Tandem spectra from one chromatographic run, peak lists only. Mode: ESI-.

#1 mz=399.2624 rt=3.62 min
strong (>30%): 355.272 399.263 143.120 130.084 165.072 187.106 115.085 116.070 171.104 211.139 256.195
medium (5-30%): 74.029 94.016 125.072 148.023 152.068 171.093 171.115

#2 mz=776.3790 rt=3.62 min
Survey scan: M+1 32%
strong (>30%): 740.392
medium (5-30%): 776.372 710.379 741.417 554.297 722.368 722.395 741.382
weak (<5%): 130.088 251.121 256.192 320.754 399.274 419.239 510.545 522.604 528.564 554.277

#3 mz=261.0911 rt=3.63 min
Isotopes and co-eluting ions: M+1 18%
strong (>30%): 74.023 86.023 130.084 142.063 144.871

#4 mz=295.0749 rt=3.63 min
strong (>30%): 111.054 74.023 93.035 119.050 148.078 202.071 217.099
medium (5-30%): 93.044 97.043 144.869 160.077 174.057 217.105

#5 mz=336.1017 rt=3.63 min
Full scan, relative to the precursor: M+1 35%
strong (>30%): 123.061 144.869
medium (5-30%): 41.998 74.028 140.084 146.866 184.072 58.027 100.006 109.039 111.052 117.031 134.058 135.031 158.057 192.098 204.009 258.117

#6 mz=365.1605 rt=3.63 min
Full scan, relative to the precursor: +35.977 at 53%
strong (>30%): 80.962 194.972 229.054 346.971

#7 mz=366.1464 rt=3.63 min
strong (>30%): 207.049 237.094 73.040 85.039 107.049 119.048 130.076 134.052 163.036 164.068 180.066 193.096 203.075 206.045 248.051 306.069 366.141

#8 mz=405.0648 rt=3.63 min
strong (>30%): 405.070
medium (5-30%): 241.020 119.047 145.030 253.161 298.017 78.957 117.028 119.053 140.975 191.969 197.031 253.138

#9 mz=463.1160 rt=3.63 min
strong (>30%): 142.967 140.977 197.977 193.982 195.975 248.979 301.150 87.973 189.066 199.963 246.981 433.215
medium (5-30%): 70.945 72.944 89.968 96.971 172.074 178.959

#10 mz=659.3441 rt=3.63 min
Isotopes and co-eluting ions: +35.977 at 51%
strong (>30%): 195.973 463.971 96.960 140.978 142.974 197.969 87.970 193.982 409.977 436.473 489.495 490.481
medium (5-30%): 144.871 144.964 246.968 301.147 433.215 437.466

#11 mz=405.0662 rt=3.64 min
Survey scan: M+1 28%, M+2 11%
strong (>30%): 405.067
medium (5-30%): 241.013 298.013 145.030 163.044 119.048
weak (<5%): 253.154 298.030 80.968 100.006 135.036 191.969 197.017 222.998 223.017 237.215 242.022 369.980

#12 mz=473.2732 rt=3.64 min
strong (>30%): 456.060 405.059 321.094 473.276
medium (5-30%): 116.073 145.033 163.045 242.118 298.010 438.034 455.059 114.999 117.033 119.045 119.057 135.026 163.033 212.138

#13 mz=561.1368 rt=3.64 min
strong (>30%): 561.139
medium (5-30%): 181.052
weak (<5%): 543.067 425.044 525.055 116.071 135.026 144.879 163.031 207.043 264.026 353.064 407.058 454.088 456.054 473.123 541.352 544.043

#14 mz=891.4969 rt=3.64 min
strong (>30%): 891.486 647.162
medium (5-30%): 873.475 647.309 760.368 873.500 92.921 140.970 321.087 371.108 511.104 626.473 647.320 702.435 758.370 847.434 847.471 856.515

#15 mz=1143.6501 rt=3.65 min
strong (>30%): 1143.647
weak (<5%): 891.461 891.499 1140.010 647.184 891.557 892.439 892.518 1008.173

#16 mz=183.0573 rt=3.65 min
strong (>30%): 137.052 75.002 135.043 136.047 121.051 134.034 165.045

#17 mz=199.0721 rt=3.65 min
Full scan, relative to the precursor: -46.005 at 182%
strong (>30%): 74.023 153.066
medium (5-30%): 42.999 83.026

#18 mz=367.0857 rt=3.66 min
strong (>30%): 207.049 367.089 211.069 235.074 253.085 265.055 269.085 279.062 285.065 297.072 307.060
medium (5-30%): 75.009 99.011 113.021 114.999 163.035 181.050 211.086

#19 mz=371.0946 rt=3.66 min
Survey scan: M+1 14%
strong (>30%): 371.095 264.045
medium (5-30%): 207.047 119.050
weak (<5%): 163.037 101.007 247.037 263.046 265.050

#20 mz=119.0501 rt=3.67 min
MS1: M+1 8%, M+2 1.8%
strong (>30%): 59.013

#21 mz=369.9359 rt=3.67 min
strong (>30%): 263.048 206.049
medium (5-30%): 119.050 163.036 246.046 100.006
weak (<5%): 144.048 264.049 207.053

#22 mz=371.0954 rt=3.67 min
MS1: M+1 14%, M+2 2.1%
strong (>30%): 371.095 264.042
medium (5-30%): 207.045 119.050
weak (<5%): 101.004 163.040 247.041 263.045 206.051

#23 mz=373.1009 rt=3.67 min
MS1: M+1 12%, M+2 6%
strong (>30%): 371.097 264.047 207.049
medium (5-30%): 119.050
weak (<5%): 163.038 247.032 266.044 266.060 101.006 206.047 263.055 265.050

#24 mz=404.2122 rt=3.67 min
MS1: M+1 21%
strong (>30%): 241.022 371.084 119.050 145.031 373.089 163.042 298.020 371.073 197.027 207.041 373.106
medium (5-30%): 80.970 96.965 181.046 191.971 222.996 253.152 264.044

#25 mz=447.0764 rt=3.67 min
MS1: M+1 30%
strong (>30%): 387.049 145.028 405.050
medium (5-30%): 281.015 343.061 89.969 223.004 305.975 359.054 163.036 241.018 280.997 371.084 388.044
weak (<5%): 59.013 74.940 87.970 119.048

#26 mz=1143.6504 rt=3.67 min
strong (>30%): 1143.638
weak (<5%): 195.981 1140.020 142.971 193.980 463.224 140.977 144.960 197.969 387.043

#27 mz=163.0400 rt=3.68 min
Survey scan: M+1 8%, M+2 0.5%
strong (>30%): 134.040

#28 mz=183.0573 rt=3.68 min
strong (>30%): 136.044 74.996 137.054 41.996 72.992 119.053 121.056

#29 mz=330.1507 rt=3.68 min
strong (>30%): 235.142 41.998 74.021 89.969 296.157 70.947 87.974 125.076 142.976 252.167 284.155 72.937 89.974 111.058 123.950 125.943 144.969 183.149

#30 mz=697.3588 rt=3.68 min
strong (>30%): 697.350
medium (5-30%): 564.232 319.111 419.259 581.315 599.306
weak (<5%): 115.033 241.005 466.973 96.966 126.017 127.048 189.060 193.976 195.971 197.967 227.096 275.118

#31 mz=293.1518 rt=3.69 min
strong (>30%): 135.035 107.054 130.088 141.109 92.025 96.961 101.004 119.054 147.043 187.108

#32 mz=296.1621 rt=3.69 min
strong (>30%): 164.057
medium (5-30%): 133.014 101.033

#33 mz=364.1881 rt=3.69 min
strong (>30%): 207.047 130.089 274.094 328.221 186.122 246.088 318.080 334.169
medium (5-30%): 91.052 94.919 103.050 129.105 135.041 172.074 198.114 276.070 318.062 327.979

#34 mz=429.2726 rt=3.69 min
strong (>30%): 88.036 242.119 72.942 89.969 125.945 140.977 195.972 197.971 252.102 385.138 419.219 87.972 142.966 195.979 198.122 199.959 248.979 252.115

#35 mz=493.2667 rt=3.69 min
strong (>30%): 493.267 181.052 197.977 258.105 305.968 311.020 463.267
medium (5-30%): 140.972 142.974 144.974 193.972 242.105 250.968 285.015 303.968 411.259 475.036 475.069

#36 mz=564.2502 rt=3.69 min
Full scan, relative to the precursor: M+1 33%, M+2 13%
strong (>30%): 564.243
medium (5-30%): 319.113 260.073 189.074
weak (<5%): 257.091 126.016 274.117 447.168 116.070 127.049 227.104 244.134 294.130 336.134 391.204 213.101 214.091 257.100

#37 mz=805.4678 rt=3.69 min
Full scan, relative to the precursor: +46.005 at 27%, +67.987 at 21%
strong (>30%): 564.239 805.476
medium (5-30%): 565.251 260.071 260.084 319.118 336.137 447.168 116.070 126.009 155.051 189.064 330.177 391.195 447.195 520.249 704.455 713.483

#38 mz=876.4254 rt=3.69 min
strong (>30%): 564.256 564.233 589.973 805.508
medium (5-30%): 89.972 142.969 189.064 197.969 564.273 565.238 610.510 784.376 805.420 805.523

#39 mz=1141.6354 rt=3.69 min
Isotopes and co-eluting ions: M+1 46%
strong (>30%): 876.401 858.280 876.439

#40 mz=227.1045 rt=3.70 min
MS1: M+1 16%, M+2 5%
strong (>30%): 92.933 41.999 46.995 92.924

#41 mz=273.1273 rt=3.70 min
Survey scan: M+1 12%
strong (>30%): 88.039 143.122 119.051 146.048 107.048 136.078
medium (5-30%): 94.920 106.041 134.057 163.035 180.061 197.134

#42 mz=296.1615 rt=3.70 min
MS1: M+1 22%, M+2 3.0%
strong (>30%): 164.057
medium (5-30%): 42.000 121.051 164.043 293.143

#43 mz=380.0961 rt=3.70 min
strong (>30%): 207.047 87.969 140.983 142.971 164.050 195.972 206.053

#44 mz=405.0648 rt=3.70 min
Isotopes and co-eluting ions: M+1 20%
strong (>30%): 405.068
medium (5-30%): 145.030 241.011 119.047 253.172 87.968 130.078 163.033 223.000 297.145 298.018 326.970 326.985 371.171

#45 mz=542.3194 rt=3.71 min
strong (>30%): 498.295 195.979
medium (5-30%): 140.973 248.984 115.050 193.982 246.988 301.980 303.978 352.988 357.001 462.994 499.296 144.975 193.970 196.107 197.971 214.124

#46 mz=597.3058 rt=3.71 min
strong (>30%): 498.285 302.977 152.998 301.990
medium (5-30%): 140.973 142.971 195.968 197.971 248.975 437.269 437.284 461.001 462.991 505.260 542.307 542.343 553.067

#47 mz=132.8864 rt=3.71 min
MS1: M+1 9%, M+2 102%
strong (>30%): 132.885

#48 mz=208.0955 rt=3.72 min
strong (>30%): 79.960
medium (5-30%): 88.040
weak (<5%): 80.962 112.045 119.050 136.082

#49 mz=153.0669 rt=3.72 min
strong (>30%): 79.956 107.982

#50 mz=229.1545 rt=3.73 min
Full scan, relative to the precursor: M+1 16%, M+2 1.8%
strong (>30%): 180.068 163.037 143.117 107.054
medium (5-30%): 130.086 119.053 58.030 93.033 185.172 72.012 74.022 78.986 106.042 106.047 134.063 136.077 178.086
weak (<5%): 42.001

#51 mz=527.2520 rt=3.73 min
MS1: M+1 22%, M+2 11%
strong (>30%): 419.222 497.248 527.253 180.064 180.076
medium (5-30%): 88.040 242.119 391.112 509.229 129.096 164.066 186.041 216.070 222.069 242.127 266.090 266.115 320.078

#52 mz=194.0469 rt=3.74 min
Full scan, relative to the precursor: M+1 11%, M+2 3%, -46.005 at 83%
strong (>30%): 79.958
medium (5-30%): 93.032 194.051 70.941 106.978 116.070 70.945 80.961 92.021 93.037 106.039 107.044 121.022

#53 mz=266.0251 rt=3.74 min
strong (>30%): 208.061 150.042
medium (5-30%): 133.016 143.119 43.002 79.959 96.960
weak (<5%): 85.039 108.014 130.084 176.061 178.084 180.057 180.074 181.056 222.084 41.998 58.028

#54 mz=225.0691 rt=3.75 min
strong (>30%): 96.040 74.026 80.962 82.031 100.001 123.057 124.063 181.065 42.000 74.019 75.028 78.958 79.955 92.926 95.034 97.040 99.056 108.033

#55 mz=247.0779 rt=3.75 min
strong (>30%): 74.022 108.020 46.996 141.110
medium (5-30%): 41.996 59.010 70.940 80.960 88.038 108.030 121.020 125.071 127.087 131.083 137.060 155.112 199.112

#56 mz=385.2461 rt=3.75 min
strong (>30%): 103.042 115.091 74.026 88.036 129.104 142.973 181.050 197.132 235.140 252.173 296.160 341.247 120.044 130.080 134.053 143.110 144.970 164.073

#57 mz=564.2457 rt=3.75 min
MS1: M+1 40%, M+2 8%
strong (>30%): 564.246
medium (5-30%): 266.117 319.098 534.275 92.932 126.024 236.107 257.102 260.071 529.155 534.291 88.039 116.065 130.056 141.065 152.996 162.055 189.064

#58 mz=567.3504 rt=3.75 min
strong (>30%): 564.293 564.239 227.111 152.991 538.339 564.269
medium (5-30%): 126.016 227.121 299.976 301.977 319.113 340.186 413.270 469.229 528.257 538.306 564.339 565.612

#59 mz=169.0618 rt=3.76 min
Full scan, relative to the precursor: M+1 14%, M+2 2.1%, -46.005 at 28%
strong (>30%): 88.043 56.051 68.052 79.959 94.919 98.027 109.903

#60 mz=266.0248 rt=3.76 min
strong (>30%): 208.061 150.044
medium (5-30%): 79.956 133.016 180.066 43.001 80.965 176.054
weak (<5%): 92.929 111.024 163.044 74.029 91.054 96.960 107.036 107.048 108.017 144.124

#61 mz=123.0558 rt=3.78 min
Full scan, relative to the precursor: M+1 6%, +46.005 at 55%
strong (>30%): 79.960
medium (5-30%): 42.000 67.031

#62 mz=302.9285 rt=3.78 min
strong (>30%): 135.031 267.074
medium (5-30%): 43.000
weak (<5%): 92.929 94.924 101.007 112.041 108.019 160.973 163.046

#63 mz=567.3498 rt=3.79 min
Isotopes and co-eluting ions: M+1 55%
strong (>30%): 152.998 238.160 270.142 280.020 481.242
medium (5-30%): 74.015 123.054 130.083 172.972 186.129 220.145 221.134 223.134 228.143 267.067 453.244 453.262 481.224

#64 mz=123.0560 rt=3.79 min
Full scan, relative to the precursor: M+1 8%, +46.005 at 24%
strong (>30%): 79.960
medium (5-30%): 94.982

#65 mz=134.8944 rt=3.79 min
strong (>30%): 99.926
medium (5-30%): 134.891

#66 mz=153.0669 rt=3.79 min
strong (>30%): 99.921 42.000
medium (5-30%): 81.046 94.928 134.886

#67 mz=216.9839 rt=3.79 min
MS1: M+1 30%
strong (>30%): 93.033 137.024
medium (5-30%): 59.013
weak (<5%): 119.051 131.040 135.044 65.041 96.958

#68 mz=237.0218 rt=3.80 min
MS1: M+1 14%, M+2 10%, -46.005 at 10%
strong (>30%): 93.035 59.015 115.021 137.032
medium (5-30%): 43.003 120.977 41.997 61.990 96.042 96.961 135.043 163.044 174.980 192.987 219.004

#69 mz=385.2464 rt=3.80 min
strong (>30%): 88.038 385.249 115.089 143.045 116.068 207.049
medium (5-30%): 92.929 113.027 125.032 131.085 143.112 143.124 162.837 187.062 187.103 195.109 208.952 242.186

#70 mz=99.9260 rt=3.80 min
strong (>30%): 42.001

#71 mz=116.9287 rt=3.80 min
strong (>30%): 99.925
weak (<5%): 41.005 43.022 116.925 59.013 73.034

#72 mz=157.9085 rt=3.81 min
strong (>30%): 61.990
medium (5-30%): 59.017 111.919
weak (<5%): 41.995 60.019 114.930 128.046

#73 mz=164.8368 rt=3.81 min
strong (>30%): 116.930 74.991 77.040 99.921 92.025 121.028

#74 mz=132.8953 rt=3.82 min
strong (>30%): 97.932
medium (5-30%): 42.999 43.021 69.035 71.012 78.961 92.026 93.032 121.028 132.896

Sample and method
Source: Homo sapiens
Mass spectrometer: ABI Sciex 6600 TripleTOF
Material: Cultured cells
Strain: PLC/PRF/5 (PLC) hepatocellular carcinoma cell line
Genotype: circLARP2 knockout
This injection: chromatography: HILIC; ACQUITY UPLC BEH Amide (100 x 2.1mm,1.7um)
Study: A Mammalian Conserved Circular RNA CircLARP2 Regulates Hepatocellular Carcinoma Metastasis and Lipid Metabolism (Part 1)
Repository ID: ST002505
